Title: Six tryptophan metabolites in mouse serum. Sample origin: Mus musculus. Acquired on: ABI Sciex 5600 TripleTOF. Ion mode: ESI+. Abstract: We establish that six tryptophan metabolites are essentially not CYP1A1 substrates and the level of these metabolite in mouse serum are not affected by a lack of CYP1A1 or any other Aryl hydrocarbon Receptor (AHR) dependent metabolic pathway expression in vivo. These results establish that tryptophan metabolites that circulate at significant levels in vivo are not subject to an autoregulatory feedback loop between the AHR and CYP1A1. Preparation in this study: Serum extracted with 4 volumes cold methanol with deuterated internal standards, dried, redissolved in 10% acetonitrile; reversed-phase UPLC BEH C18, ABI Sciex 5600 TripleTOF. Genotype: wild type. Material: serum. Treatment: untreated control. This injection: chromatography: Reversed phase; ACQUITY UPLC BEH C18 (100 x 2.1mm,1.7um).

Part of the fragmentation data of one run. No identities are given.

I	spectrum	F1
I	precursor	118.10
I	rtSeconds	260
53.037	2.2%
55.056	8.1%
55.934	26.2%
57.056	4.6%
58.065	80.1%
59.072	27.7%
71.930	31.2%
72.078	19.1%
72.936	100.0%
76.924	11.0%
89.939	24.1%
//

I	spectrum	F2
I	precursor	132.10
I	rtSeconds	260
55.932	6.8%
56.934	7.9%
62.929	12.5%
71.929	7.6%
72.937	37.4%
73.028	2.6%
73.938	17.4%
89.934	2.9%
89.940	3.9%
90.903	100.0%
90.940	8.1%
103.956	12.3%
113.956	8.6%
//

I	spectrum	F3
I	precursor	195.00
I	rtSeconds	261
93.063	8.6%
94.063	2.6%
94.069	8.8%
105.023	4.6%
121.079	21.3%
133.087	3.1%
134.892	3.1%
136.045	3.1%
137.058	3.1%
139.126	4.2%
149.075	100.0%
167.087	14.4%
167.125	8.0%
177.041	9.5%
177.070	7.1%
//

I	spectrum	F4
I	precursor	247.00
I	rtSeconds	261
146.024	14.5%
167.062	62.1%
168.903	23.4%
172.860	47.4%
211.060	26.2%
229.068	100.0%
230.115	18.2%
//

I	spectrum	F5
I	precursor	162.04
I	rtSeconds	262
55.934	8.5%
57.934	3.6%
68.050	5.2%
70.067	14.6%
72.932	4.1%
73.027	100.0%
82.013	5.7%
89.040	4.5%
98.961	9.5%
99.967	4.8%
102.943	8.0%
116.068	33.7%
116.080	9.4%
120.954	10.5%
144.046	5.7%
144.066	5.7%
//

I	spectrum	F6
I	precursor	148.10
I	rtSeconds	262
61.931	77.6%
102.948	100.0%
//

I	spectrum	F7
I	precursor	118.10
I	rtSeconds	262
55.056	2.6%
55.934	34.3%
56.941	5.5%
58.065	81.1%
58.952	6.5%
59.071	18.1%
59.927	2.7%
71.929	34.7%
72.079	2.0%
72.937	100.0%
82.016	3.2%
89.937	18.7%
100.949	5.9%
//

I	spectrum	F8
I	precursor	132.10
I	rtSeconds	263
55.934	13.7%
56.935	2.2%
59.049	3.1%
62.929	10.7%
71.930	11.9%
72.937	25.0%
73.938	24.7%
89.939	10.5%
90.903	100.0%
90.939	9.1%
113.955	10.1%
113.965	5.3%
//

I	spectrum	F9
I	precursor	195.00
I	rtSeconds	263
68.047	8.9%
93.067	2.8%
94.070	9.7%
121.079	30.5%
136.042	13.4%
139.124	35.2%
149.076	100.0%
149.104	12.3%
167.081	13.0%
167.115	32.9%
177.072	19.6%
//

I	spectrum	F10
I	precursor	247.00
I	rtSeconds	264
55.054	10.9%
80.046	26.3%
146.058	35.5%
201.103	31.2%
229.039	100.0%
//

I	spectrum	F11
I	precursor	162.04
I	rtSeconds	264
57.931	6.2%
70.064	13.0%
73.027	100.0%
79.946	4.4%
82.008	2.9%
98.961	17.8%
116.070	57.0%
144.062	3.9%
//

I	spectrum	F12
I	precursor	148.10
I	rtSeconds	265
55.930	52.5%
61.927	41.4%
75.021	30.4%
84.046	16.1%
130.031	100.0%
//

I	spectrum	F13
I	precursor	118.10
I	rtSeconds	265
55.933	36.7%
56.048	2.1%
56.941	2.6%
58.065	92.5%
59.071	26.5%
59.930	3.2%
71.929	44.0%
72.081	3.5%
72.935	100.0%
76.928	12.1%
89.938	27.3%
//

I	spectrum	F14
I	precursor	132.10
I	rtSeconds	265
55.935	13.8%
62.929	8.5%
71.931	9.3%
72.936	34.6%
73.937	15.8%
89.938	9.6%
90.903	100.0%
90.935	4.4%
113.957	10.8%
//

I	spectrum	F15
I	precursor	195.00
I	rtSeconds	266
77.039	3.9%
82.012	4.0%
93.061	13.8%
94.070	28.1%
110.096	17.3%
121.081	36.7%
136.051	19.2%
139.126	24.6%
149.073	100.0%
163.076	8.4%
167.122	17.0%
177.065	2.9%
//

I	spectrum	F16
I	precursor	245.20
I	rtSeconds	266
185.912	100.0%
//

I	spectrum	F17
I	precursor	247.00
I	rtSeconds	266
172.863	48.3%
187.908	30.2%
229.039	100.0%
//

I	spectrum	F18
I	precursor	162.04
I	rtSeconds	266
55.934	2.5%
57.932	5.1%
70.063	15.8%
73.027	100.0%
77.022	4.4%
82.014	4.6%
99.969	12.6%
102.940	12.8%
116.067	36.6%
126.972	3.8%
//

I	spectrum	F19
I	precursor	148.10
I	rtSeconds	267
51.019	17.6%
61.928	77.5%
65.940	40.0%
102.955	100.0%
//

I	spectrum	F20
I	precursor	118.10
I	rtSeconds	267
55.934	28.8%
58.065	77.2%
59.071	20.6%
71.929	37.9%
72.936	100.0%
76.930	3.3%
89.937	27.1%
100.953	2.5%
//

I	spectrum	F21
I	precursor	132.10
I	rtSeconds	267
55.932	7.2%
62.927	11.8%
67.934	2.8%
69.070	3.7%
71.929	8.6%
72.936	34.3%
73.939	9.7%
89.937	2.1%
89.941	4.2%
90.902	100.0%
90.943	2.1%
103.951	4.6%
113.966	7.8%
//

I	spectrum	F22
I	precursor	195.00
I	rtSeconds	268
121.079	17.8%
136.048	18.6%
149.077	100.0%
163.073	12.7%
//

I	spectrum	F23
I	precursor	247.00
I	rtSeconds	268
55.934	24.7%
112.961	70.2%
143.920	59.4%
167.067	42.7%
205.904	47.4%
229.077	100.0%
//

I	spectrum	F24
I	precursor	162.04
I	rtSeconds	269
57.935	7.9%
70.064	13.4%
70.067	13.8%
73.028	100.0%
84.963	4.8%
89.044	2.4%
98.964	5.1%
99.963	2.6%
102.939	7.9%
103.033	2.6%
116.060	7.0%
116.070	47.5%
120.950	6.4%
120.960	2.1%
144.045	6.2%
144.069	10.9%
148.955	3.2%
//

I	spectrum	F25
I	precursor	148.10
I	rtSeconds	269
61.925	48.8%
62.934	98.4%
65.041	100.0%
120.039	67.9%
//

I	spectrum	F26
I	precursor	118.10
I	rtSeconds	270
55.055	3.1%
55.934	45.1%
56.938	3.2%
57.890	8.0%
57.930	2.1%
57.933	4.8%
58.064	100.0%
58.941	2.2%
58.954	4.3%
59.073	28.7%
59.929	7.6%
61.931	8.3%
71.928	35.9%
72.936	100.0%
76.925	6.8%
76.929	2.5%
89.937	15.7%
//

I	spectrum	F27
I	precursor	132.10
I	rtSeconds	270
55.935	14.2%
56.935	6.2%
62.929	3.6%
71.928	8.2%
72.936	34.3%
73.936	14.7%
89.938	8.6%
90.902	100.0%
90.940	10.8%
113.963	7.8%
117.055	2.9%
//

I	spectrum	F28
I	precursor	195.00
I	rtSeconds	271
77.033	5.7%
121.081	28.8%
135.045	22.8%
149.070	49.2%
149.079	100.0%
163.069	12.5%
165.068	33.7%
167.090	33.9%
177.070	52.3%
//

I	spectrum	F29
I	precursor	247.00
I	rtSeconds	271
130.065	79.5%
156.070	87.1%
205.919	100.0%
//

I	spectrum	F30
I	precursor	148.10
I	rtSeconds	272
61.929	22.8%
61.938	11.4%
130.029	100.0%
//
